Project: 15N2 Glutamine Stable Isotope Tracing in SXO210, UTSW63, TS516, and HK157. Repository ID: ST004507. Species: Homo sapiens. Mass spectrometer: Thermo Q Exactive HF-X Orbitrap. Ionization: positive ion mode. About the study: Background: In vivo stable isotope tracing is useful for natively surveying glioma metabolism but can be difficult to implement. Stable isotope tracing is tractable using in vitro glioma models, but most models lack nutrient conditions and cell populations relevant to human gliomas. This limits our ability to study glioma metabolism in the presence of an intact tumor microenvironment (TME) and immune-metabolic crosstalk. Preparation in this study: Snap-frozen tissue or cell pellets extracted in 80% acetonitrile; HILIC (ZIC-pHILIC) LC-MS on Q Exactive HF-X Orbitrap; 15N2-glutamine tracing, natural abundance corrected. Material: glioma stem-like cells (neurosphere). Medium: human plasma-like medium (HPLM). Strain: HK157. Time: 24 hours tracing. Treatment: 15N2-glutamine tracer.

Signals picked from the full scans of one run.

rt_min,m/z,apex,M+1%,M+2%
1.10,837.531,9.3e6,41,12
1.10,376.259,8.1e6,-,-
1.10,393.285,1.9e6,21,-
1.10,244.190,6.0e5,-,-
1.10,725.529,5.0e5,-,-
1.10,701.558,5.0e5,-,-
1.10,229.199,4.3e5,-,-
1.12,679.436,2.4e6,38,10
1.12,158.154,1.2e6,7,-
1.13,130.159,1.9e6,8,-
1.19,330.336,4.9e5,-,-
1.21,763.601,4.7e5,-,-
1.27,122.096,1.8e6,6,-
1.29,290.269,2.8e7,11,1
1.31,135.101,7.2e5,-,-
1.33,83.060,1.6e6,-,-
1.33,171.149,6.2e5,-,-
1.34,288.253,7.3e5,19,26
1.34,124.087,4.0e5,-,-
1.42,186.112,5.5e5,11,-
1.44,360.362,1.7e7,23,-
1.44,114.091,3.5e6,-,-
1.46,100.076,6.4e5,-,-
1.46,332.319,4.3e5,-,-
1.50,239.148,1.4e6,10,-
1.52,114.091,6.8e7,-,-
1.52,496.339,5.3e5,-,-
1.54,256.175,4.6e5,-,-
1.55,332.331,6.6e7,23,2
1.55,274.274,5.2e6,12,-
1.55,176.070,1.0e6,-,-
1.55,240.268,4.4e5,20,-
1.57,114.091,8.5e7,5,-
1.57,141.113,2.0e6,-,-
1.57,88.076,1.4e6,-,-
1.59,195.123,2.2e6,8,-
1.59,172.096,1.1e6,9,-
1.63,160.043,8.3e6,3,2
1.63,176.070,4.3e6,6,-
1.63,335.105,3.7e6,13,4
1.63,373.061,1.9e6,15,8
1.63,357.087,1.3e6,23,-
1.63,138.091,6.3e5,-,-
1.63,332.321,4.2e5,-,-
1.63,331.205,4.0e5,18,-
1.65,114.037,6.1e5,-,-
1.69,89.071,1.3e6,-,-
1.69,282.278,4.1e5,-,-
1.69,171.112,4.1e5,-,-
1.75,309.126,3.0e6,11,3
1.76,75.055,3.6e6,-,-
1.76,100.076,4.1e5,-,-
1.78,112.112,7.9e5,-,-
1.78,370.979,4.3e5,-,-
1.78,368.982,4.2e5,-,-
1.80,75.055,4.1e6,-,-
1.80,226.180,3.8e6,10,-
1.80,244.190,1.7e6,10,-
1.80,151.096,6.1e5,-,-
1.80,198.185,4.0e5,15,-
1.86,141.113,1.5e6,-,-
1.86,88.076,1.4e6,-,-
1.88,304.300,3.6e7,20,1
1.88,131.081,5.7e5,-,-
1.88,212.164,4.1e5,-,-
1.90,89.071,6.6e6,2,-
1.90,206.138,7.1e5,5,-
1.90,124.087,4.6e5,-,-
1.94,298.096,3.3e6,7,3
1.94,124.059,1.1e6,-,-
1.94,136.062,8.2e5,4,8
1.99,118.086,1.1e6,-,-
2.05,75.055,4.3e6,-,-
2.09,231.062,3.8e6,-,-
2.17,75.055,4.3e6,-,-
2.25,75.055,4.2e6,-,-
2.27,75.055,4.1e6,-,-
2.27,89.071,1.3e6,-,-
2.29,171.149,5.8e5,-,-
2.34,75.055,3.9e6,-,-
2.34,130.159,1.8e6,-,-
2.34,88.076,1.5e6,4,-
2.36,231.063,4.3e6,-,-
2.36,89.071,1.5e6,-,-
2.38,141.114,2.2e6,-,-
2.38,114.091,1.2e6,-,-
2.40,83.060,2.2e6,4,-
2.40,112.112,6.0e5,-,-
2.44,75.055,4.1e6,-,-
2.44,88.076,1.5e6,-,-
2.48,393.173,8.2e6,15,-
2.52,144.982,1.4e6,-,-
2.52,88.076,1.3e6,-,-
2.52,146.980,4.3e5,-,-
2.54,75.055,2.5e6,-,-
2.58,212.095,3.8e6,-,-
2.60,144.982,2.0e6,2,26
2.60,130.159,2.0e6,-,-
2.67,83.060,1.9e6,-,-
2.67,171.149,5.3e5,-,-
